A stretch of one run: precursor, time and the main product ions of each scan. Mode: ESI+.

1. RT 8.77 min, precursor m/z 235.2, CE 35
strong (>30%): 86.1

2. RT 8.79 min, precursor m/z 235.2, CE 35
strong (>30%): 86.1

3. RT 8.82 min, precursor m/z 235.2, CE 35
strong (>30%): 86.1

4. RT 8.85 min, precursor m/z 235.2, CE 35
strong (>30%): 86.1

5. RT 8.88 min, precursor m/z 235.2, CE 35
strong (>30%): 86.1

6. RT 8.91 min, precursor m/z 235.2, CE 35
strong (>30%): 86.1

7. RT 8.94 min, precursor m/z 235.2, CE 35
strong (>30%): 86.1

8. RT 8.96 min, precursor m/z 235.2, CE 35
strong (>30%): 86.2

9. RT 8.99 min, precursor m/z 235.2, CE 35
strong (>30%): 86.1

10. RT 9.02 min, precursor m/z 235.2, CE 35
strong (>30%): 86.1

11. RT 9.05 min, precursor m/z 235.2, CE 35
strong (>30%): 86.1

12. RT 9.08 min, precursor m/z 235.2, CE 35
strong (>30%): 86.1

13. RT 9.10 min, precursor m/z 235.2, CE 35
strong (>30%): 86.1

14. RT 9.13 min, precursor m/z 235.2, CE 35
strong (>30%): 86.1

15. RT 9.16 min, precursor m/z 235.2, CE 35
strong (>30%): 86.1

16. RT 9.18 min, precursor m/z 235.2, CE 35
strong (>30%): 86.2

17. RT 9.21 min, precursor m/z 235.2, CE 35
strong (>30%): 86.1

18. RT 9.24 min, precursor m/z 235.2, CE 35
strong (>30%): 86.1

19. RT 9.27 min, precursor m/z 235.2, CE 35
strong (>30%): 86.1

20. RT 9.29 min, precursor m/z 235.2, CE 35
strong (>30%): 86.1

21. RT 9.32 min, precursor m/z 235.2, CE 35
strong (>30%): 86.1

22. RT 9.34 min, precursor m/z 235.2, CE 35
strong (>30%): 86.1

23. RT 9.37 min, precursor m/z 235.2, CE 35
strong (>30%): 86.1

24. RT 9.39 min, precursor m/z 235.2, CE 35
strong (>30%): 86.1

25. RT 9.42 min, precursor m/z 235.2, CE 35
strong (>30%): 86.1

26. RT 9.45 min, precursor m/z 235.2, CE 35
strong (>30%): 86.1

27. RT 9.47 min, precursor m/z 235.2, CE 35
strong (>30%): 86.1

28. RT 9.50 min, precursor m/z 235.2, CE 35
strong (>30%): 86.1

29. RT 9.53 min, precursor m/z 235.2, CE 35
strong (>30%): 86.1

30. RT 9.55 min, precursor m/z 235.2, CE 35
strong (>30%): 86.1

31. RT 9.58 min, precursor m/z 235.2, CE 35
strong (>30%): 86.1

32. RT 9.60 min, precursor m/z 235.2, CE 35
strong (>30%): 86.1

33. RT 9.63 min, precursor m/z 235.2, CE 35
strong (>30%): 86.1

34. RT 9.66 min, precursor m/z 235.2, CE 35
strong (>30%): 86.1

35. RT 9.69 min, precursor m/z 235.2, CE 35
strong (>30%): 86.1

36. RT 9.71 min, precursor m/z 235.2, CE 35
strong (>30%): 86.1

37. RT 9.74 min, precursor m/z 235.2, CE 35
strong (>30%): 86.1

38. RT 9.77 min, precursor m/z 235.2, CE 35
strong (>30%): 86.1

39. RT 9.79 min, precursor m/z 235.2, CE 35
strong (>30%): 86.1

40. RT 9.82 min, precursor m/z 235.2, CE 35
strong (>30%): 86.1

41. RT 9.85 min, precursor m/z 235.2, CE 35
strong (>30%): 86.1

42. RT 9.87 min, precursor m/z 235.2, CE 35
strong (>30%): 86.1

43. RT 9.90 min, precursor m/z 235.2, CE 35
strong (>30%): 86.1

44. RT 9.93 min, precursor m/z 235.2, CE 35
strong (>30%): 86.1

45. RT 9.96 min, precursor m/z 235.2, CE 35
strong (>30%): 86.1

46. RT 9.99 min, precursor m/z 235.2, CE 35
strong (>30%): 86.1

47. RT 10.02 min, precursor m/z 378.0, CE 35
strong (>30%): 310.0

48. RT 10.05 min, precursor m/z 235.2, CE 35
strong (>30%): 86.1

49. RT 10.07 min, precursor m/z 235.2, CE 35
strong (>30%): 86.1

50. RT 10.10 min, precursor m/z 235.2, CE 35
strong (>30%): 86.1

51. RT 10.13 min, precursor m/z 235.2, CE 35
strong (>30%): 86.1

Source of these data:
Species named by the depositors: Jatropha curcas
MS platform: LTQ-FT (Thermo Fisher Scientific)
This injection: isolate: KDRI2022_MSR1_SSP003; organism: Jatropha curcas; tissue: leaf
Data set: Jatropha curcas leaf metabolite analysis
